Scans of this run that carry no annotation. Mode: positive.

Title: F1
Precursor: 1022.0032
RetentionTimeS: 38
msms:
  321.9298: 24
  482.7735: 26
  580.7174: 18
  789.7041: 32
  827.2903: 20
  836.0382: 30
  852.0952: 20
  943.9691: 100
  945.0064: 54
  965.5004: 28

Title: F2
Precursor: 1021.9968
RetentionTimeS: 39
msms:
  237.0481: 37
  250.1688: 30
  470.8260: 36
  480.8333: 26
  543.9773: 33
  634.5981: 27
  657.1006: 29
  777.2022: 31
  842.0441: 29
  943.9940: 100

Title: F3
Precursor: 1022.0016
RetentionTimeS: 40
msms:
  181.0745: 26
  368.7730: 16
  758.9449: 12
  766.6957: 11
  802.5749: 22
  804.6399: 11
  886.8477: 18
  943.9940: 100
  944.0797: 21
  944.9954: 19

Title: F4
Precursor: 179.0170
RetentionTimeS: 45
msms:
  101.0032: 100
  102.9285: 19
  127.6105: 31
  165.0800: 44

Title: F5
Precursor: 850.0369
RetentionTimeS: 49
msms:
  277.8051: 36
  289.9370: 31
  307.1681: 38
  351.0835: 45
  459.9970: 46
  483.0308: 32
  523.9623: 32
  654.6689: 34
  806.0004: 35
  807.9972: 100

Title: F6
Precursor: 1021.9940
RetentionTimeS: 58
msms:
  126.1509: 20
  229.0783: 14
  583.4771: 13
  588.7292: 21
  602.2408: 25
  626.2076: 19
  775.8210: 15
  922.0050: 18
  943.9877: 100
  944.9294: 14

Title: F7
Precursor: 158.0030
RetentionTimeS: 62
msms:
  106.9646: 98
  107.0603: 65
  108.9903: 85
  116.0045: 100

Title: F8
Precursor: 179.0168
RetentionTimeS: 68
msms:
  101.0037: 100
  101.0231: 57
  115.9594: 45
  115.9894: 28
  132.0805: 40
  140.9488: 56

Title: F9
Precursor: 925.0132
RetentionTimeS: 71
msms:
  321.9285: 3
  433.9506: 4
  453.9544: 4
  565.9589: 4
  566.9556: 4
  677.9818: 10
  789.9877: 11
  790.9924: 4
  922.0097: 100
  923.0076: 35

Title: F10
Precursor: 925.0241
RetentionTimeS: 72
msms:
  321.9304: 5
  413.9476: 3
  453.9527: 4
  545.9544: 5
  565.9659: 7
  677.9730: 7
  789.9900: 15
  790.0626: 4
  922.0081: 100
  923.0146: 34

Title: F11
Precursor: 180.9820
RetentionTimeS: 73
msms:
  96.9578: 42
  101.0017: 100
  120.9456: 32
  147.9620: 22
  162.9311: 21

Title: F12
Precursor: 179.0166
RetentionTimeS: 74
msms:
  100.0751: 25
  101.0005: 100
  106.9634: 56
  115.0545: 25
  141.9927: 43
  152.9446: 39

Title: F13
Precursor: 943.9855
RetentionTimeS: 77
msms:
  173.0632: 40
  341.2189: 36
  353.9947: 35
  436.2322: 19
  631.8881: 5
  633.1395: 28
  634.7030: 41
  916.7361: 37
  922.0407: 14
  943.9806: 100

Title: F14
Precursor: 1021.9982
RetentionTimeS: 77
msms:
  519.4934: 34
  642.7057: 35
  675.6060: 45
  745.1300: 34
  839.6139: 39
  923.2136: 42
  941.9213: 33
  943.9941: 100
  944.0727: 41
  945.0048: 54

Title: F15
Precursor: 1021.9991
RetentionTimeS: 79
msms:
  101.0051: 28
  102.9951: 35
  365.9804: 33
  517.1057: 24
  545.5056: 41
  653.1525: 28
  724.8102: 23
  756.6489: 35
  944.0004: 100
  1001.9536: 34

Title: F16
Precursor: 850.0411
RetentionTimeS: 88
msms:
  107.9682: 26
  373.8969: 20
  391.9320: 25
  563.9426: 27
  584.9588: 25
  652.8372: 22
  669.0316: 21
  807.9932: 100
  808.1266: 24
  808.9890: 20

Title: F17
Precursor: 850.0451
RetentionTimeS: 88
msms:
  242.9899: 76
  254.9639: 82
  359.9665: 71
  387.6567: 90
  507.0844: 100
  518.7182: 75
  641.9242: 84
  655.9789: 73
  677.3560: 86
  807.9940: 100

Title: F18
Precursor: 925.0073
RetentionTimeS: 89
msms:
  229.9207: 4
  238.9580: 4
  321.9304: 4
  453.9694: 6
  545.9515: 4
  677.9757: 10
  679.9779: 4
  789.9948: 16
  922.0107: 100
  923.0101: 33

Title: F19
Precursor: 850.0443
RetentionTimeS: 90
msms:
  234.9749: 46
  339.9518: 42
  517.7757: 38
  540.8668: 32
  560.6614: 33
  561.0150: 43
  650.0938: 44
  675.9425: 58
  807.9983: 68
  808.9935: 100

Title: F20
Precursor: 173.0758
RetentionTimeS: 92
msms:
  129.0274: 5
  135.1078: 17
  138.9531: 100
  156.9683: 43

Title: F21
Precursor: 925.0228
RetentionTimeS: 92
msms:
  247.9301: 4
  543.9667: 3
  545.9619: 4
  565.9611: 4
  657.9659: 5
  677.9684: 7
  789.9822: 10
  790.9982: 4
  922.0079: 100
  923.0124: 30

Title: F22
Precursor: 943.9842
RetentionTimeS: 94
msms:
  271.8463: 24
  405.9927: 37
  414.9080: 17
  499.8364: 20
  645.7523: 15
  648.8006: 29
  686.5922: 21
  756.7201: 20
  943.9774: 31
  943.9966: 100

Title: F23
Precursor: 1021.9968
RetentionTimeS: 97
msms:
  379.2656: 23
  606.2822: 25
  622.8057: 24
  693.7085: 25
  737.6194: 24
  779.7234: 24
  831.2098: 25
  923.0146: 21
  925.4651: 24
  943.9993: 100

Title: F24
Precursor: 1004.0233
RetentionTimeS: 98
msms:
  332.9716: 27
  336.2848: 20
  547.4878: 25
  579.7812: 21
  625.8044: 17
  788.7360: 20
  943.9788: 100
  944.2446: 18
  944.9664: 19
  984.0043: 16

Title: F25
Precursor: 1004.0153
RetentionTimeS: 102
msms:
  171.0661: 37
  247.1089: 50
  427.8347: 45
  432.8470: 31
  516.5947: 43
  674.9498: 24
  790.9848: 25
  799.7975: 40
  943.9820: 100
  944.0552: 32

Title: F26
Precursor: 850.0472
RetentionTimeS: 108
msms:
  271.9383: 27
  417.9706: 36
  487.7494: 27
  527.0836: 27
  532.9027: 36
  535.2623: 38
  622.1653: 33
  656.9886: 31
  677.9418: 30
  808.0016: 100

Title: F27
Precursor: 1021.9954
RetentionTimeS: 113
msms:
  107.9684: 34
  149.0100: 34
  477.8053: 47
  527.1662: 35
  630.7339: 29
  880.3168: 33
  943.9962: 100
  944.1292: 34
  945.0222: 32
  945.9861: 33

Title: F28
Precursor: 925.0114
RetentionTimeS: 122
msms:
  319.9245: 4
  433.9464: 5
  453.9536: 4
  565.9630: 8
  677.9862: 15
  789.9951: 13
  790.9965: 5
  791.9742: 4
  922.0125: 100
  923.0076: 48

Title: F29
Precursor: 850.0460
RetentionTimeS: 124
msms:
  372.9817: 37
  456.9589: 35
  563.9692: 43
  678.7142: 37
  728.6523: 41
  743.3661: 44
  807.9723: 100
  807.9897: 100
  808.0058: 73
  809.0056: 61

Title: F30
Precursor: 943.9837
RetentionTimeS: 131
msms:
  174.9353: 28
  530.2916: 14
  563.9702: 18
  635.6867: 27
  712.9319: 21
  744.6037: 19
  790.0055: 16
  821.5692: 19
  922.0234: 20
  943.9923: 100

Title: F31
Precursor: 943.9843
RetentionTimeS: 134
msms:
  107.9682: 21
  350.9156: 12
  388.4641: 16
  418.0109: 11
  424.9860: 19
  428.9340: 17
  580.7923: 23
  699.7231: 16
  865.9829: 10
  943.9880: 100

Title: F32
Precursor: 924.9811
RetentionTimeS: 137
msms:
  175.9837: 5
  229.9226: 4
  247.9331: 4
  341.9364: 4
  454.9362: 5
  565.9637: 6
  677.9728: 7
  789.9953: 16
  922.0110: 100
  923.0100: 32

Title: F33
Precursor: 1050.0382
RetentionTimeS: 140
msms:
  129.0524: 100
  133.9802: 47
  236.8979: 32
  630.9780: 36
  789.9659: 33
  944.9966: 31
  975.7426: 45
  1005.9579: 30
  1007.0566: 36
  1047.9301: 35

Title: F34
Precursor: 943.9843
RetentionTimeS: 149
msms:
  256.9573: 27
  323.1769: 22
  394.4223: 23
  442.4986: 31
  569.8000: 23
  659.0050: 26
  722.0480: 21
  742.6821: 21
  782.7328: 18
  943.9905: 100

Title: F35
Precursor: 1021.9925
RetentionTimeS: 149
msms:
  432.7889: 38
  520.0109: 22
  537.2671: 40
  551.7291: 28
  734.0883: 35
  797.6428: 29
  841.3511: 27
  842.6332: 27
  943.9940: 100
  944.9746: 80

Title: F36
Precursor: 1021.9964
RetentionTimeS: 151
msms:
  250.1846: 63
  536.3127: 55
  596.7344: 39
  737.6142: 38
  752.5869: 23
  867.6774: 29
  868.7917: 41
  943.9874: 100
  945.0278: 52
  1004.0278: 24

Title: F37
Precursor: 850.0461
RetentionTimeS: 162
msms:
  285.0640: 38
  436.9269: 35
  507.7839: 30
  555.7382: 39
  594.9463: 27
  618.8234: 26
  738.9172: 25
  807.9978: 100
  808.9913: 34
  809.0123: 26

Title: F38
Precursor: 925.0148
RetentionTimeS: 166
msms:
  321.9333: 6
  433.9504: 7
  453.9473: 4
  565.9647: 8
  575.9777: 4
  677.9775: 16
  678.9753: 7
  789.9868: 12
  922.0089: 100
  923.0127: 31

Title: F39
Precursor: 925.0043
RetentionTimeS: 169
msms:
  433.9516: 4
  453.9514: 4
  565.9641: 5
  677.9720: 8
  678.9681: 6
  789.9888: 13
  791.0036: 5
  922.0080: 100
  922.2094: 4
  923.0133: 32

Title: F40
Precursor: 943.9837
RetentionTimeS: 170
msms:
  187.0608: 41
  284.6911: 5
  432.9876: 40
  740.6927: 5
  790.0051: 20
  868.6915: 19
  943.9919: 100

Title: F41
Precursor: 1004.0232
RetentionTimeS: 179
msms:
  564.4239: 31
  610.2336: 13
  621.8126: 31
  623.8143: 41
  652.4762: 22
  699.8710: 25
  764.6302: 16
  943.9951: 100
  945.0029: 25
  946.3372: 26

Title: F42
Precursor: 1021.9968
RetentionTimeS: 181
msms:
  101.0048: 39
  134.9876: 39
  462.9090: 38
  467.0076: 34
  480.4537: 30
  497.1126: 33
  528.9999: 33
  731.0449: 31
  943.9886: 100
  944.0825: 30

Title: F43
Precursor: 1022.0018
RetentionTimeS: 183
msms:
  101.0031: 42
  483.1225: 44
  527.0190: 32
  613.6550: 40
  622.7704: 32
  655.7692: 36
  807.7245: 42
  909.7529: 50
  922.0284: 33
  943.9832: 100

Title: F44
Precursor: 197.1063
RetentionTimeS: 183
msms:
  102.0459: 43
  115.0570: 46
  155.0688: 48
  156.9532: 44
  165.0977: 38
  174.9660: 38
  180.0874: 42
  181.0707: 53
  182.0816: 100
  197.1052: 69

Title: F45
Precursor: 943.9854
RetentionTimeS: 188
msms:
  430.0967: 18
  448.8261: 18
  557.7338: 25
  565.9567: 22
  769.6077: 20
  775.5714: 18
  803.4653: 23
  868.3745: 20
  921.9743: 22
  943.9883: 100

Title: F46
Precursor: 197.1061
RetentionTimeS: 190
msms:
  115.0545: 48
  116.0686: 56
  116.9344: 61
  148.9563: 43
  169.0800: 47
  175.9765: 51
  181.0743: 39
  181.9351: 49
  182.0854: 100
  183.0795: 52

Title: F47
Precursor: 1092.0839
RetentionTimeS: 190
msms:
  171.1018: 100
  287.8969: 23
  465.2453: 26
  769.6793: 22
  780.8959: 26
  792.1431: 27
  888.8453: 32
  909.5848: 19
  944.9656: 21
  1014.8780: 17

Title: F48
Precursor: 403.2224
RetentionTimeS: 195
msms:
  144.0803: 56
  147.0652: 50
  147.1183: 47
  196.1350: 47
  227.1225: 48
  251.1178: 47
  255.9786: 57
  281.8469: 52
  288.8771: 49
  385.2107: 100

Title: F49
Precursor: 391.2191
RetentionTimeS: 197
msms:
  140.9865: 28
  150.0588: 41
  178.0855: 25
  178.1137: 27
  194.1111: 25
  226.1481: 100
  227.1513: 71
  253.9732: 25
  279.9289: 29
  320.8228: 26

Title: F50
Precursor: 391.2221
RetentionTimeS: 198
msms:
  124.0773: 12
  150.0527: 20
  151.0576: 12
  176.1047: 12
  178.1251: 34
  208.1354: 22
  209.1438: 13
  226.1443: 100
  227.0696: 19
  227.1467: 21

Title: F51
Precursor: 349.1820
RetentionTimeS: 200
msms:
  97.0284: 24
  120.0607: 10
  198.8847: 23
  204.9339: 16
  300.9385: 15
  324.0898: 24
  349.1833: 100

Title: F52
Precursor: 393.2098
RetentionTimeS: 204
msms:
  121.0222: 23
  149.0244: 49
  199.0774: 25
  227.0780: 58
  228.0751: 26
  241.0854: 24
  257.8672: 24
  269.0803: 29
  326.1413: 52
  393.2074: 100

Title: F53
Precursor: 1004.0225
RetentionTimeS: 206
msms:
  139.0083: 39
  157.0080: 33
  211.1229: 35
  333.9417: 37
  404.4058: 49
  602.8265: 35
  742.0686: 41
  787.5840: 35
  823.8859: 47
  944.0003: 100

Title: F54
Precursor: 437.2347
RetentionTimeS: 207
msms:
  161.0210: 18
  175.1377: 19
  176.1189: 27
  198.0545: 24
  198.1133: 21
  204.1992: 24
  223.8604: 26
  280.0984: 21
  347.2969: 19
  437.2379: 100

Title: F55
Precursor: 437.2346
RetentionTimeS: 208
msms:
  130.8845: 25
  180.0580: 20
  181.1494: 22
  228.9638: 25
  231.7732: 25
  291.8447: 15
  301.9130: 15
  350.8710: 35
  356.9630: 38
  437.2338: 100

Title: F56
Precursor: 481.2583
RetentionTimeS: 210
msms:
  151.0210: 20
  203.0578: 15
  353.1490: 14
  365.1508: 22
  399.1163: 14
  404.1901: 15
  441.1055: 14
  458.8028: 14
  479.2431: 20
  481.2574: 100

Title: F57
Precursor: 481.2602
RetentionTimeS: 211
msms:
  155.0415: 67
  242.9432: 84
  286.9419: 67
  325.1619: 70
  326.2395: 67
  338.8442: 64
  368.8528: 80
  419.2284: 66
  471.2619: 100
  479.4634: 66

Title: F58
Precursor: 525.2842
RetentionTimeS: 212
msms:
  128.0784: 12
  175.9922: 12
  270.9737: 13
  271.1507: 13
  340.3588: 14
  410.4962: 14
  413.2064: 12
  457.1027: 14
  515.8973: 14
  525.2876: 100

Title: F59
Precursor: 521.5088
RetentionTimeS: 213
msms:
  110.0712: 75
  133.1024: 82
  152.9888: 77
  184.1322: 89
  194.9520: 89
  270.0506: 65
  338.8953: 67
  343.0483: 70
  386.2076: 100
  451.5114: 67

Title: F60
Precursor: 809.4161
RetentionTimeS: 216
msms:
  209.8726: 30
  240.9155: 27
  275.8909: 34
  291.6849: 30
  349.2437: 32
  387.2326: 100
  388.2289: 27
  426.0453: 28
  440.9423: 27
  670.1129: 34

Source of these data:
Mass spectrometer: maXis
Preparation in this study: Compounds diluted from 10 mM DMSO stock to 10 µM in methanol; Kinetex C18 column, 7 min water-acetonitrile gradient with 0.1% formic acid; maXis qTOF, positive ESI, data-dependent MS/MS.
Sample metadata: run type: standard; method: Bruker maXis qTOF, positive ESI, C18 reversed phase LC-MS/MS; material: natural product library compound MLS000728598
Study: NIH Natural Products Library
MassIVE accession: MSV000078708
